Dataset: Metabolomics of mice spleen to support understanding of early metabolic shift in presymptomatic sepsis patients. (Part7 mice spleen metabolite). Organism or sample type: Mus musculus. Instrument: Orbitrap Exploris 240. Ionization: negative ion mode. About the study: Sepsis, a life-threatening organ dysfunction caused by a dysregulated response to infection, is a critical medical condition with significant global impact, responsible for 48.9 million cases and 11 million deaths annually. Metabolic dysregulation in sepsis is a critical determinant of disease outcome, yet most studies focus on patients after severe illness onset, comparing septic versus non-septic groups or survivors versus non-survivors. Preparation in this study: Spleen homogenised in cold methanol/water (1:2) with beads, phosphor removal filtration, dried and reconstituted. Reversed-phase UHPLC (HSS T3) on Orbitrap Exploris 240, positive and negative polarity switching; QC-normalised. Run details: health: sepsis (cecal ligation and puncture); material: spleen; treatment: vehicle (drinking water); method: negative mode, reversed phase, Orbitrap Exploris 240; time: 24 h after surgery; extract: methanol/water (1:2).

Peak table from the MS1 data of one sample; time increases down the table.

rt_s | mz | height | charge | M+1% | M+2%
298 | 257.914 | 9.1e4 | - | - | -
298 | 138.907 | 7.7e4 | - | - | -
298 | 179.936 | 7.6e4 | - | - | -
298 | 182.897 | 7.4e4 | - | - | -
298 | 338.859 | 6.7e4 | - | - | -
298 | 197.890 | 5.6e4 | - | - | -
298 | 136.910 | 2.4e5 | - | - | -
298 | 718.424 | 1.2e5 | 2 | 79 | -
298 | 358.173 | 7.0e4 | - | - | -
298 | 237.934 | 6.1e4 | - | - | -
298 | 908.460 | 5.7e4 | - | - | -
299 | 766.386 | 4.2e5 | 1 | 37 | -
299 | 102.949 | 3.3e5 | - | - | -
299 | 695.421 | 2.5e5 | 2 | 62 | -
299 | 723.932 | 2.5e5 | 2 | 60 | -
299 | 746.935 | 9.0e4 | - | - | -
299 | 366.215 | 6.7e4 | - | - | -
300 | 382.011 | 4.4e5 | 1 | 15 | -
300 | 371.982 | 2.6e5 | - | - | -
300 | 337.012 | 2.3e5 | - | - | -
300 | 326.984 | 2.1e5 | - | - | -
300 | 258.146 | 2.1e5 | - | - | -
300 | 361.953 | 1.8e5 | - | - | -
300 | 528.111 | 1.7e5 | - | - | -
300 | 351.081 | 1.2e5 | - | - | -
300 | 363.950 | 1.0e5 | - | - | -
300 | 251.053 | 9.7e4 | - | - | -
300 | 373.979 | 8.7e4 | - | - | -
300 | 383.114 | 7.6e4 | - | - | -
300 | 415.231 | 6.1e4 | - | - | -
300 | 353.057 | 6.0e4 | - | - | -
300 | 259.070 | 5.6e4 | - | - | -
300 | 378.016 | 5.5e4 | - | - | -
300 | 325.989 | 3.5e5 | - | - | -
300 | 502.174 | 2.7e5 | - | - | -
300 | 338.015 | 2.3e5 | 1 | 13 | -
300 | 334.081 | 2.1e5 | - | - | -
300 | 327.987 | 2.1e5 | - | - | -
300 | 300.042 | 1.9e5 | - | - | -
300 | 492.147 | 1.8e5 | - | - | -
300 | 291.021 | 1.7e5 | - | - | -
300 | 301.050 | 1.6e5 | - | - | -
300 | 326.997 | 1.3e5 | - | - | -
300 | 524.284 | 1.0e5 | 1 | 31 | -
300 | 290.013 | 9.2e4 | - | - | -
300 | 328.994 | 8.5e4 | - | - | -
300 | 317.094 | 8.0e4 | - | - | -
300 | 344.052 | 7.7e4 | - | - | -
300 | 293.018 | 5.2e4 | - | - | -
301 | 261.109 | 4.7e5 | - | - | -
301 | 244.130 | 2.7e5 | - | - | -
301 | 386.113 | 1.4e5 | - | - | -
301 | 280.107 | 1.4e5 | 1 | 18 | -
301 | 290.136 | 1.1e5 | - | - | -
301 | 496.241 | 1.1e5 | - | - | -
301 | 288.157 | 8.5e4 | - | - | -
301 | 102.934 | 6.2e4 | - | - | -
301 | 334.023 | 6.0e4 | - | - | -
301 | 354.176 | 5.3e4 | - | - | -
302 | 324.168 | 2.1e5 | - | - | -
302 | 439.195 | 2.0e5 | - | - | -
302 | 245.096 | 1.3e5 | - | - | -
302 | 338.184 | 7.2e4 | - | - | -
302 | 348.018 | 1.2e5 | - | - | -
302 | 358.047 | 1.2e5 | - | - | -
302 | 385.257 | 1.1e5 | - | - | -
302 | 359.055 | 6.5e4 | - | - | -
303 | 113.989 | 1.3e5 | 1 | 16 | -
303 | 326.057 | 1.3e5 | - | - | -
303 | 366.998 | 9.3e4 | - | - | -
303 | 205.035 | 7.8e4 | - | - | -
303 | 203.082 | 6.2e4 | - | - | -
303 | 420.098 | 5.7e4 | - | - | -
303 | 411.996 | 4.3e5 | - | - | -
303 | 413.004 | 3.8e5 | 1 | 20 | 19
303 | 589.074 | 2.0e5 | - | - | -
303 | 571.131 | 1.9e5 | - | - | -
303 | 335.061 | 1.5e5 | - | - | -
303 | 557.137 | 1.5e5 | - | - | -
303 | 588.066 | 1.3e5 | - | - | -
303 | 635.080 | 1.2e5 | - | - | -
303 | 135.032 | 1.2e5 | - | - | -
303 | 649.148 | 1.0e5 | - | - | -
303 | 383.043 | 9.2e4 | - | - | -
303 | 431.064 | 8.3e4 | - | - | -
303 | 427.915 | 7.6e4 | - | - | -
303 | 408.002 | 6.1e4 | - | - | -
303 | 387.225 | 5.6e4 | - | - | -
303 | 625.049 | 5.2e4 | - | - | -
304 | 391.939 | 4.4e5 | 1 | 20 | 60
304 | 401.967 | 2.9e5 | 1 | 20 | 27
304 | 415.231 | 1.0e5 | - | - | -
304 | 512.929 | 7.7e4 | - | - | -
304 | 360.071 | 6.4e4 | - | - | -
305 | 851.512 | 7.4e4 | - | - | -
305 | 429.912 | 6.1e4 | - | - | -
306 | 272.162 | 4.3e5 | 1 | 12 | -
306 | 943.978 | 1.4e5 | 2 | 104 | -
306 | 386.155 | 1.1e5 | - | - | -
306 | 400.257 | 9.0e4 | - | - | -
306 | 679.080 | 6.7e4 | - | - | -
306 | 237.934 | 6.3e4 | - | - | -
306 | 357.251 | 1.5e5 | - | - | -
306 | 345.178 | 6.1e4 | - | - | -
307 | 345.080 | 3.1e5 | - | - | -
307 | 486.221 | 2.7e5 | 1 | 19 | -
307 | 318.061 | 1.7e5 | - | - | -
307 | 427.007 | 1.5e5 | - | - | -
307 | 428.015 | 1.1e5 | - | - | -
307 | 324.168 | 1.1e5 | - | - | -
307 | 382.009 | 1.1e5 | - | - | -
307 | 406.949 | 9.8e4 | - | - | -
307 | 350.072 | 8.2e4 | - | - | -
307 | 416.978 | 7.1e4 | - | - | -
307 | 408.946 | 6.3e4 | - | - | -
308 | 332.031 | 2.2e5 | - | - | -
308 | 190.018 | 2.0e5 | - | - | -
308 | 484.217 | 1.4e5 | - | - | -
308 | 322.003 | 1.4e5 | - | - | -
308 | 311.974 | 1.4e5 | - | - | -
308 | 594.253 | 8.9e4 | - | - | -
308 | 112.040 | 8.5e4 | - | - | -
308 | 313.971 | 8.1e4 | - | - | -
308 | 432.124 | 6.6e4 | - | - | -
308 | 359.230 | 5.9e4 | - | - | -
308 | 329.183 | 5.9e4 | - | - | -
308 | 287.034 | 5.2e4 | - | - | -
308 | 327.986 | 3.8e5 | - | - | -
308 | 502.174 | 3.8e5 | - | - | -
308 | 300.042 | 2.0e5 | - | - | -
308 | 301.050 | 1.9e5 | - | - | -
308 | 291.021 | 1.9e5 | - | - | -
308 | 494.142 | 1.9e5 | - | - | -
308 | 326.998 | 1.6e5 | - | - | -
308 | 290.013 | 1.4e5 | - | - | -
308 | 554.222 | 1.2e5 | - | - | -
308 | 328.995 | 1.1e5 | - | - | -
308 | 414.034 | 1.1e5 | - | - | -
308 | 317.094 | 9.8e4 | - | - | -
308 | 344.051 | 8.7e4 | - | - | -
308 | 293.018 | 7.3e4 | - | - | -
308 | 404.006 | 6.2e4 | - | - | -
308 | 342.052 | 6.1e4 | - | - | -
308 | 428.215 | 6.1e4 | - | - | -
308 | 359.024 | 5.9e4 | - | - | -
308 | 446.980 | 5.9e4 | - | - | -
308 | 334.023 | 5.6e4 | - | - | -
308 | 348.996 | 5.5e4 | - | - | -
308 | 269.112 | 5.1e4 | - | - | -
309 | 237.088 | 3.9e5 | 1 | 9 | -
309 | 385.257 | 1.4e5 | 1 | 15 | -
309 | 309.113 | 1.3e5 | - | - | -
309 | 378.039 | 8.7e4 | - | - | -
309 | 332.147 | 8.6e4 | - | - | -
309 | 483.221 | 5.4e4 | - | - | -
309 | 294.110 | 4.0e5 | 1 | 14 | -
309 | 303.084 | 1.4e5 | - | - | -
309 | 423.037 | 1.1e5 | - | - | -
309 | 413.008 | 8.1e4 | - | - | -
309 | 402.980 | 7.2e4 | - | - | -
309 | 316.151 | 5.1e4 | - | - | -
310 | 531.279 | 8.0e4 | - | - | -
310 | 273.065 | 5.9e4 | - | - | -
311 | 212.104 | 2.5e5 | - | - | -
311 | 316.899 | 8.2e4 | - | - | -
311 | 289.052 | 6.4e4 | - | - | -
311 | 465.211 | 6.4e4 | - | - | -
311 | 280.922 | 6.1e4 | - | - | -
311 | 318.896 | 5.9e4 | - | - | -
311 | 192.034 | 5.6e4 | - | - | -
311 | 257.819 | 5.5e4 | - | - | -
311 | 255.822 | 5.4e4 | - | - | -
311 | 388.134 | 4.8e5 | 1 | 14 | -
311 | 385.972 | 4.0e5 | 1 | 18 | 34
311 | 375.943 | 3.8e5 | 1 | 13 | 55
311 | 365.071 | 2.8e5 | 1 | 14 | -
311 | 312.115 | 2.5e5 | - | - | -
311 | 411.920 | 1.9e5 | - | - | -
311 | 413.917 | 1.5e5 | - | - | -
311 | 319.066 | 1.4e5 | - | - | -
311 | 320.146 | 1.3e5 | - | - | -
311 | 287.055 | 1.3e5 | - | - | -
311 | 337.137 | 1.3e5 | - | - | -
311 | 343.199 | 1.1e5 | - | - | -
311 | 288.157 | 9.2e4 | - | - | -
311 | 399.008 | 8.2e4 | - | - | -
311 | 419.064 | 7.4e4 | - | - | -
311 | 367.048 | 7.4e4 | - | - | -
311 | 351.029 | 5.7e4 | - | - | -
311 | 315.167 | 5.5e4 | - | - | -
312 | 857.954 | 1.2e5 | 2 | 101 | -
312 | 373.173 | 5.7e4 | - | - | -
312 | 457.194 | 5.7e4 | - | - | -
313 | 125.873 | 2.5e5 | - | - | -
313 | 522.269 | 7.3e4 | - | - | -
313 | 553.238 | 1.7e5 | - | - | -
313 | 459.997 | 7.7e4 | - | - | -
313 | 339.838 | 7.5e4 | - | - | -
314 | 464.113 | 4.8e5 | - | - | -
314 | 308.125 | 3.7e5 | 1 | 14 | -
314 | 324.097 | 3.3e5 | - | - | -
314 | 329.220 | 2.5e5 | 1 | 17 | -
314 | 286.026 | 2.4e5 | - | - | -
314 | 287.034 | 2.0e5 | - | - | -
314 | 288.120 | 1.9e5 | - | - | -
314 | 351.116 | 1.7e5 | - | - | -
314 | 277.005 | 1.6e5 | - | - | -
314 | 275.997 | 1.5e5 | - | - | -
314 | 326.094 | 1.1e5 | - | - | -
314 | 389.990 | 9.4e4 | - | - | -
314 | 289.034 | 9.2e4 | - | - | -
314 | 334.980 | 8.5e4 | - | - | -
314 | 400.019 | 8.1e4 | - | - | -
314 | 315.968 | 7.1e4 | - | - | -
314 | 255.096 | 6.8e4 | - | - | -
314 | 432.964 | 6.6e4 | - | - | -
314 | 330.036 | 6.1e4 | - | - | -
315 | 371.071 | 2.1e5 | - | - | -
315 | 312.982 | 1.1e5 | - | - | -
315 | 742.321 | 9.8e4 | - | - | -
315 | 257.078 | 9.3e4 | - | - | -
315 | 143.119 | 6.8e4 | - | - | -
315 | 380.082 | 4.1e5 | 1 | 15 | -
315 | 412.020 | 2.8e5 | - | - | -
315 | 411.012 | 2.7e5 | - | - | -
315 | 302.066 | 2.2e5 | - | - | -
315 | 329.085 | 1.7e5 | - | - | -
315 | 334.077 | 1.3e5 | - | - | -
315 | 343.198 | 1.1e5 | - | - | -
315 | 449.215 | 9.9e4 | - | - | -
315 | 390.954 | 8.6e4 | - | - | -
315 | 366.014 | 8.1e4 | - | - | -
315 | 304.063 | 6.2e4 | - | - | -
316 | 400.983 | 1.5e5 | - | - | -
316 | 362.042 | 1.4e5 | - | - | -
316 | 725.846 | 9.2e4 | 2 | 110 | -
316 | 392.951 | 6.5e4 | - | - | -
316 | 380.031 | 5.2e4 | - | - | -
317 | 346.162 | 1.5e5 | - | - | -
317 | 908.475 | 1.2e5 | - | - | -
317 | 231.871 | 7.6e4 | - | - | -
317 | 249.136 | 6.2e4 | - | - | -
318 | 215.868 | 3.2e5 | - | - | -
318 | 125.873 | 3.1e5 | - | - | -
318 | 375.969 | 2.1e5 | - | - | -
318 | 229.874 | 2.0e5 | - | - | -
318 | 217.866 | 2.0e5 | - | - | -
318 | 127.870 | 1.9e5 | - | - | -
318 | 331.178 | 1.7e5 | - | - | -
318 | 377.965 | 1.5e5 | - | - | -
318 | 219.845 | 1.3e5 | - | - | -
318 | 172.868 | 1.3e5 | - | - | -
318 | 197.902 | 1.2e5 | - | - | -
318 | 205.840 | 8.9e4 | - | - | -
318 | 326.830 | 8.8e4 | - | - | -
318 | 221.843 | 8.4e4 | - | - | -
318 | 207.837 | 7.9e4 | - | - | -
318 | 167.928 | 7.1e4 | - | - | -
318 | 494.790 | 5.1e4 | - | - | -
318 | 344.183 | 3.4e5 | - | - | -
318 | 233.097 | 3.3e5 | 1 | 10 | -
318 | 659.302 | 2.0e5 | 1 | 35 | -
318 | 385.997 | 1.9e5 | - | - | -
318 | 396.026 | 1.9e5 | - | - | -
318 | 357.961 | 1.6e5 | - | - | -
318 | 187.861 | 1.3e5 | - | - | -
318 | 321.985 | 1.2e5 | - | - | -
318 | 185.845 | 8.5e4 | - | - | -
318 | 332.014 | 7.0e4 | - | - | -
319 | 342.002 | 4.8e5 | - | - | -
319 | 341.013 | 4.0e5 | 1 | 14 | 66
319 | 314.057 | 2.0e5 | - | - | -
319 | 331.109 | 1.5e5 | - | - | -
319 | 304.028 | 1.4e5 | - | - | -
319 | 460.996 | 1.4e5 | 1 | 18 | -
319 | 317.065 | 1.1e5 | - | - | -
319 | 428.050 | 9.9e4 | 1 | 28 | -
319 | 283.128 | 9.6e4 | - | - | -
319 | 343.995 | 9.3e4 | - | - | -
319 | 348.038 | 8.3e4 | - | - | -
319 | 368.032 | 7.5e4 | - | - | -
319 | 450.967 | 7.4e4 | - | - | -
319 | 363.011 | 7.1e4 | - | - | -
319 | 364.019 | 7.0e4 | - | - | -
319 | 315.168 | 7.0e4 | - | - | -
319 | 383.053 | 7.0e4 | - | - | -
319 | 349.120 | 5.6e4 | - | - | -
319 | 419.029 | 5.4e4 | - | - | -
319 | 357.226 | 5.4e4 | - | - | -
319 | 377.979 | 5.1e4 | - | - | -
319 | 315.065 | 3.6e5 | - | - | -
319 | 305.036 | 3.5e5 | - | - | -
319 | 365.135 | 1.2e5 | - | - | -
319 | 558.271 | 1.1e5 | 2 | 41 | -
319 | 358.067 | 1.1e5 | - | - | -
319 | 329.133 | 1.1e5 | - | - | -
319 | 356.068 | 1.1e5 | - | - | -
319 | 307.033 | 1.0e5 | - | - | -
319 | 216.137 | 8.4e4 | - | - | -
319 | 171.150 | 6.5e4 | - | - | -
320 | 213.088 | 1.4e5 | - | - | -
320 | 649.113 | 1.4e5 | - | - | -
320 | 332.147 | 8.3e4 | - | - | -
320 | 308.102 | 6.9e4 | - | - | -
320 | 395.205 | 5.7e4 | - | - | -
321 | 295.094 | 3.9e5 | - | - | -
321 | 389.168 | 3.7e5 | - | - | -
321 | 444.002 | 3.0e5 | 1 | 13 | 8
321 | 357.214 | 2.9e5 | - | - | -
321 | 488.999 | 2.7e5 | 1 | 19 | -
321 | 469.949 | 2.3e5 | - | - | -
321 | 468.942 | 2.0e5 | - | - | -
321 | 277.083 | 1.7e5 | - | - | -
321 | 613.136 | 1.6e5 | - | - | -
321 | 381.155 | 1.5e5 | - | - | -
321 | 433.973 | 1.5e5 | - | - | -
321 | 290.118 | 1.5e5 | - | - | -
321 | 484.937 | 1.2e5 | - | - | -
321 | 471.946 | 1.2e5 | - | - | -
321 | 504.995 | 1.2e5 | - | - | -
321 | 387.189 | 1.1e5 | - | - | -
321 | 470.938 | 1.1e5 | - | - | -
321 | 459.171 | 1.1e5 | - | - | -
321 | 459.997 | 1.0e5 | - | - | -
321 | 485.005 | 9.8e4 | - | - | -
321 | 494.966 | 9.5e4 | - | - | -
321 | 774.447 | 9.3e4 | - | - | -
321 | 486.933 | 8.9e4 | - | - | -
321 | 412.064 | 7.7e4 | - | - | -
321 | 408.175 | 6.2e4 | 1 | 44 | -
321 | 449.968 | 6.2e4 | - | - | -
321 | 496.964 | 5.2e4 | - | - | -
321 | 406.123 | 3.8e5 | - | - | -
321 | 89.024 | 3.6e5 | - | - | -
321 | 478.971 | 2.0e5 | - | - | -
321 | 392.055 | 1.5e5 | - | - | -
321 | 589.932 | 1.1e5 | - | - | -
321 | 131.035 | 1.1e5 | - | - | -
321 | 460.045 | 1.0e5 | - | - | -
321 | 316.152 | 7.8e4 | - | - | -
321 | 418.003 | 6.9e4 | - | - | -
321 | 394.056 | 6.6e4 | - | - | -
321 | 480.967 | 5.5e4 | - | - | -
321 | 537.986 | 5.2e4 | - | - | -
321 | 374.157 | 5.2e4 | - | - | -
322 | 589.236 | 4.5e5 | 1 | 31 | -
322 | 289.104 | 3.9e5 | - | - | -
322 | 538.238 | 3.9e5 | - | - | -
322 | 437.053 | 3.0e5 | 1 | 22 | -
322 | 532.264 | 2.7e5 | 1 | 30 | -
322 | 427.024 | 2.0e5 | - | - | -
322 | 513.216 | 1.6e5 | - | - | -
322 | 578.270 | 1.4e5 | - | - | -
322 | 403.097 | 1.2e5 | - | - | -
322 | 416.996 | 1.1e5 | - | - | -
322 | 568.241 | 1.0e5 | - | - | -
322 | 534.225 | 1.0e5 | 1 | 44 | -
322 | 350.183 | 9.0e4 | - | - | -
322 | 387.225 | 8.9e4 | - | - | -
322 | 418.992 | 6.8e4 | - | - | -
322 | 429.021 | 6.4e4 | - | - | -
322 | 575.167 | 6.1e4 | - | - | -
322 | 391.047 | 5.9e4 | - | - | -
323 | 312.095 | 4.2e5 | - | - | -
323 | 302.066 | 2.3e5 | - | - | -
323 | 301.131 | 2.1e5 | - | - | -
323 | 304.063 | 7.9e4 | - | - | -
323 | 563.747 | 7.3e4 | - | - | -
323 | 329.085 | 7.0e4 | - | - | -
323 | 134.048 | 6.1e4 | - | - | -
323 | 400.983 | 1.5e5 | - | - | -
323 | 411.012 | 1.3e5 | - | - | -
323 | 390.954 | 1.3e5 | - | - | -
323 | 364.199 | 1.1e5 | - | - | -
323 | 392.951 | 7.6e4 | - | - | -
323 | 437.089 | 6.9e4 | - | - | -
323 | 320.886 | 6.0e4 | - | - | -
323 | 92.920 | 6.0e4 | - | - | -
323 | 375.225 | 5.7e4 | - | - | -
323 | 329.220 | 5.5e4 | - | - | -
324 | 136.910 | 2.5e5 | - | - | -
324 | 180.900 | 2.3e5 | - | - | -
324 | 170.871 | 2.1e5 | - | - | -
324 | 346.162 | 1.4e5 | 1 | 15 | -
324 | 177.957 | 1.4e5 | - | - | -
324 | 515.247 | 1.2e5 | - | - | -
324 | 307.856 | 1.1e5 | - | - | -
324 | 326.830 | 1.1e5 | 1 | 11 | 35
324 | 138.907 | 9.4e4 | - | - | -
324 | 248.887 | 8.5e4 | - | - | -
324 | 238.858 | 8.3e4 | - | - | -
324 | 193.877 | 7.2e4 | - | - | -
324 | 197.890 | 7.1e4 | - | - | -
324 | 258.916 | 6.9e4 | - | - | -
324 | 153.900 | 6.4e4 | - | - | -
324 | 163.929 | 5.9e4 | - | - | -
325 | 215.869 | 4.0e5 | - | - | -
325 | 125.873 | 3.7e5 | - | - | -
325 | 221.947 | 3.1e5 | - | - | -
325 | 217.866 | 2.8e5 | - | - | -
